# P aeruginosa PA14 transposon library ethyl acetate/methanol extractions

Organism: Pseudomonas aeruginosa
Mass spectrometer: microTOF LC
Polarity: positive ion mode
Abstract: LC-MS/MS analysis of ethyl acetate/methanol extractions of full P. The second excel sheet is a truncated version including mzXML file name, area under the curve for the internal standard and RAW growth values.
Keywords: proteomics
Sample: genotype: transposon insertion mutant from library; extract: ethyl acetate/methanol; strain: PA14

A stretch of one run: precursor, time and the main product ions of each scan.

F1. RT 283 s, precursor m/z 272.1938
118.055[9%]
146.053[10%]
147.061[15%]
158.059[10%]
159.062[72%]
160.077[8%]
161.070[8%]
172.075[35%]
173.082[7%]
175.058[44%]
176.062[14%]
184.072[39%]
185.075[45%]
186.053[35%]
187.047[7%]
188.070[35%]
192.058[8%]
202.084[16%]
258.105[7%]
270.184[62%]
270.314[7%]
272.195[100%]

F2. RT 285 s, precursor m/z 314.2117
146.055[13%]
158.052[13%]
159.063[43%]
160.069[12%]
162.048[10%]
172.072[29%]
173.073[8%]
174.051[12%]
175.057[22%]
176.067[9%]
184.072[30%]
185.078[11%]
186.086[7%]
188.065[8%]
196.074[8%]
198.087[7%]
199.091[7%]
210.088[6%]
212.102[6%]
216.099[9%]
296.200[11%]
314.211[100%]

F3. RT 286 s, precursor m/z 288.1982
146.054[3%]
147.061[5%]
172.070[1%]
174.050[1%]
175.060[38%]
176.064[5%]
186.053[7%]
187.054[1%]
188.068[11%]
189.074[2%]
200.092[1%]
202.084[2%]
286.183[10%]
288.200[100%]

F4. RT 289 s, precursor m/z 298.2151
146.053[4%]
147.059[6%]
159.061[51%]
160.064[8%]
172.070[47%]
173.074[7%]
174.050[11%]
175.058[14%]
183.065[4%]
184.070[32%]
185.082[16%]
186.082[9%]
188.068[7%]
196.072[16%]
197.076[5%]
198.087[12%]
210.090[21%]
211.094[15%]
213.109[4%]
225.114[4%]
296.199[57%]
298.217[100%]

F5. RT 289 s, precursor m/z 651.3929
71.032[4%]
85.013[6%]
97.050[6%]
111.070[4%]
129.051[6%]
135.109[17%]
147.059[5%]
153.047[7%]
153.121[100%]
154.123[8%]
171.061[4%]
171.135[67%]
172.133[6%]
189.142[8%]
193.085[4%]
195.065[4%]
213.078[3%]
239.091[9%]
257.104[5%]
275.103[5%]
293.121[6%]
341.271[5%]

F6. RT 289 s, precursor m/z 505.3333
69.052[13%]
81.056[11%]
83.066[8%]
97.055[9%]
111.109[14%]
112.112[8%]
115.068[6%]
117.032[7%]
135.110[16%]
136.110[6%]
153.119[100%]
154.127[28%]
171.134[60%]
172.139[7%]
174.005[8%]
279.056[7%]
294.163[6%]
299.191[6%]
339.107[7%]
502.315[7%]
503.372[6%]
505.338[6%]

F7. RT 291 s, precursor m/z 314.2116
146.054[7%]
147.060[5%]
158.056[5%]
159.062[19%]
160.066[4%]
162.046[5%]
172.072[9%]
173.075[3%]
174.052[5%]
175.058[32%]
176.067[4%]
183.066[3%]
184.071[12%]
185.082[4%]
188.065[12%]
189.072[4%]
198.088[9%]
202.084[4%]
216.097[3%]
240.130[4%]
312.226[14%]
314.212[100%]

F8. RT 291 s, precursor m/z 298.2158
146.056[3%]
158.055[4%]
159.062[54%]
160.066[4%]
168.074[6%]
172.070[39%]
173.074[9%]
174.046[3%]
175.056[8%]
183.061[2%]
184.072[31%]
185.081[21%]
186.083[10%]
196.072[3%]
198.084[15%]
200.096[3%]
210.091[3%]
211.095[4%]
214.112[3%]
216.097[2%]
296.196[9%]
298.215[100%]

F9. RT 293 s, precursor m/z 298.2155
117.046[1%]
145.051[3%]
147.054[1%]
156.078[1%]
159.061[22%]
160.068[8%]
168.074[2%]
172.071[26%]
173.076[4%]
177.032[2%]
183.063[3%]
184.072[37%]
185.077[22%]
186.083[3%]
198.088[8%]
199.102[2%]
200.096[3%]
210.091[3%]
211.101[3%]
215.087[1%]
296.206[7%]
298.218[100%]

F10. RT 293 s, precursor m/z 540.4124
130.151[2%]
146.058[1%]
156.128[1%]
186.054[3%]
255.243[9%]
256.245[1%]
286.180[100%]
287.183[20%]
288.196[18%]
289.198[2%]

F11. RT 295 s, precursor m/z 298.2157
118.055[1%]
158.054[1%]
159.062[39%]
160.063[2%]
168.074[6%]
172.071[19%]
173.077[7%]
183.060[4%]
183.931[1%]
184.072[29%]
185.078[16%]
186.084[7%]
197.074[2%]
198.087[4%]
200.070[1%]
210.086[3%]
211.094[3%]
212.102[1%]
214.124[2%]
290.969[1%]
296.200[11%]
298.217[100%]

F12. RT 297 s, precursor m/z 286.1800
130.057[1%]
146.053[5%]
147.061[3%]
159.057[1%]
174.049[7%]
175.059[28%]
176.062[3%]
177.056[1%]
184.068[1%]
186.051[57%]
187.056[8%]
188.067[9%]
189.074[3%]
198.089[1%]
200.068[5%]
201.072[2%]
202.083[4%]
214.082[1%]
215.085[1%]
216.097[1%]
228.102[1%]
286.181[100%]

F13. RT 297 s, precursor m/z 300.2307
83.035[1%]
130.057[2%]
144.077[1%]
159.063[26%]
160.065[3%]
167.063[1%]
168.071[3%]
169.079[2%]
172.071[22%]
173.080[4%]
175.061[1%]
176.072[1%]
184.072[30%]
185.078[14%]
186.087[7%]
198.086[5%]
200.107[1%]
202.080[1%]
212.106[1%]
214.116[1%]
298.217[74%]
300.233[100%]

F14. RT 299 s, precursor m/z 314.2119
146.053[10%]
147.061[3%]
158.056[4%]
159.063[22%]
160.066[3%]
162.051[10%]
172.071[11%]
174.050[10%]
175.059[37%]
176.061[4%]
183.066[3%]
184.070[12%]
185.080[3%]
188.067[17%]
189.073[5%]
198.089[15%]
199.095[3%]
202.084[5%]
212.102[4%]
296.201[3%]
312.227[14%]
314.212[100%]

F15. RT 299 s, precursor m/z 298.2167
145.050[1%]
146.053[1%]
158.054[2%]
159.062[38%]
160.065[4%]
168.077[4%]
170.061[1%]
171.067[1%]
172.071[22%]
173.076[3%]
175.059[1%]
184.071[33%]
185.080[17%]
186.084[7%]
188.065[1%]
198.086[7%]
199.092[2%]
200.097[2%]
214.118[1%]
228.147[1%]
242.148[1%]
298.218[100%]

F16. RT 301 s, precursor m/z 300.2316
130.057[1%]
159.063[20%]
160.065[4%]
161.062[1%]
168.073[2%]
169.075[1%]
172.071[13%]
173.075[3%]
174.079[1%]
175.055[1%]
184.072[16%]
185.078[9%]
186.086[5%]
187.093[1%]
198.088[3%]
199.093[1%]
200.092[1%]
208.050[1%]
214.117[1%]
295.848[1%]
298.217[50%]
300.232[100%]

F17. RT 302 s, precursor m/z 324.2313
132.072[10%]
146.019[10%]
160.064[13%]
170.059[10%]
172.068[100%]
173.076[19%]
177.164[10%]
183.058[28%]
184.069[41%]
185.078[16%]
186.095[13%]
195.029[9%]
196.010[13%]
198.088[60%]
199.096[12%]
200.091[11%]
208.040[13%]
210.086[11%]
256.166[12%]
263.033[10%]
322.092[14%]
324.228[94%]

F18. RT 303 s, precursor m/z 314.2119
146.053[10%]
147.063[4%]
158.054[2%]
159.062[21%]
160.064[3%]
162.049[2%]
172.073[6%]
173.076[2%]
174.051[8%]
175.058[51%]
176.063[4%]
184.071[4%]
185.083[2%]
187.061[2%]
188.067[26%]
189.072[12%]
198.088[6%]
199.061[2%]
200.074[2%]
202.083[4%]
312.225[12%]
314.212[100%]

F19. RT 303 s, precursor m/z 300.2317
159.062[34%]
160.065[3%]
168.080[3%]
169.081[1%]
172.072[14%]
173.078[5%]
175.057[1%]
184.072[32%]
185.077[18%]
186.085[5%]
198.087[4%]
214.121[1%]
298.217[95%]
300.232[100%]

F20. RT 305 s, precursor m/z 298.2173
158.054[2%]
159.063[34%]
160.067[3%]
168.075[5%]
170.055[1%]
172.071[16%]
173.077[4%]
183.064[1%]
184.072[38%]
185.079[23%]
186.086[10%]
187.085[1%]
198.090[3%]
199.093[1%]
200.097[1%]
212.101[1%]
214.118[1%]
242.148[1%]
298.217[100%]

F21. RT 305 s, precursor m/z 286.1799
120.030[1%]
132.035[4%]
133.044[2%]
142.079[2%]
146.054[8%]
147.060[5%]
149.031[2%]
158.056[2%]
162.048[2%]
174.047[8%]
175.057[41%]
176.064[7%]
186.051[66%]
187.054[7%]
188.066[13%]
189.068[4%]
200.067[8%]
201.079[3%]
202.084[5%]
230.033[4%]
242.059[3%]
286.180[100%]

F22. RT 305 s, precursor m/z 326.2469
120.037[3%]
146.046[3%]
159.061[31%]
160.065[7%]
168.078[2%]
171.066[4%]
172.071[46%]
173.075[16%]
174.047[3%]
180.018[2%]
184.071[18%]
185.004[2%]
185.077[10%]
186.092[4%]
198.088[23%]
199.092[9%]
212.101[4%]
224.105[4%]
225.110[5%]
244.144[2%]
324.229[56%]
326.247[100%]

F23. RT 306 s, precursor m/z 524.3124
153.121[35%]
155.091[10%]
169.046[13%]
171.134[36%]
183.094[19%]
184.043[16%]
187.055[9%]
211.130[64%]
228.114[12%]
228.990[14%]
245.033[12%]
251.097[13%]
296.112[11%]
300.229[10%]
321.157[12%]
357.186[100%]
379.234[11%]
381.264[70%]
397.251[17%]
428.159[10%]
433.239[10%]
465.280[10%]

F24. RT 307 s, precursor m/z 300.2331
159.062[28%]
160.066[4%]
168.078[1%]
172.070[18%]
173.078[3%]
184.072[10%]
185.078[5%]
186.083[5%]
187.086[1%]
198.088[1%]
214.117[1%]
298.216[22%]
300.232[100%]

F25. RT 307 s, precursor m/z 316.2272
144.033[1%]
145.047[1%]
146.052[3%]
147.058[2%]
158.056[2%]
159.062[35%]
162.051[13%]
172.070[11%]
173.076[2%]
174.053[2%]
175.059[13%]
176.062[7%]
186.084[8%]
188.068[11%]
189.073[3%]
200.100[2%]
202.086[1%]
203.029[1%]
245.110[1%]
298.216[3%]
314.210[27%]
316.226[100%]

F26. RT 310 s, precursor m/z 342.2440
130.058[7%]
158.056[9%]
159.062[51%]
162.048[8%]
172.072[29%]
176.069[8%]
183.067[6%]
184.071[22%]
185.078[7%]
186.054[17%]
188.071[8%]
196.073[9%]
198.089[11%]
200.099[9%]
210.086[9%]
214.081[8%]
230.117[9%]
238.125[5%]
324.235[14%]
325.236[8%]
340.229[30%]
342.242[100%]

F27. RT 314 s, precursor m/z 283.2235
97.055[12%]
111.089[10%]
114.952[10%]
146.054[21%]
147.061[13%]
147.115[9%]
149.011[10%]
153.121[13%]
174.051[18%]
175.057[36%]
183.076[9%]
186.051[100%]
187.051[14%]
189.084[10%]
198.096[11%]
200.073[12%]
202.089[9%]
245.153[12%]
268.176[8%]

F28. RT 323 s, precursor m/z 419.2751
174.031[10%]
182.102[9%]
206.948[8%]
227.940[6%]
245.033[10%]
247.043[6%]
264.928[8%]
273.979[6%]
274.993[7%]
287.004[9%]
289.010[16%]
290.001[6%]
292.994[7%]
294.119[6%]
294.928[5%]
301.013[6%]
307.013[19%]
332.996[8%]
334.999[7%]
419.278[100%]

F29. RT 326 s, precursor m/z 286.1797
133.041[5%]
146.054[3%]
147.060[5%]
148.060[4%]
159.062[3%]
160.069[5%]
174.049[8%]
175.058[41%]
176.064[7%]
186.052[41%]
187.051[5%]
188.064[11%]
189.075[9%]
199.090[5%]
200.097[3%]
202.074[4%]
203.123[4%]
204.087[3%]
205.099[4%]
209.265[4%]
226.115[3%]
286.180[100%]

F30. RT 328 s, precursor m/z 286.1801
95.068[4%]
119.061[4%]
130.054[4%]
146.055[13%]
147.062[19%]
158.054[4%]
159.059[4%]
174.048[12%]
175.060[75%]
176.061[9%]
184.069[6%]
186.050[88%]
187.052[7%]
188.066[40%]
197.064[4%]
199.091[4%]
200.064[20%]
201.084[4%]
202.083[9%]
212.096[4%]
284.336[11%]
286.181[100%]
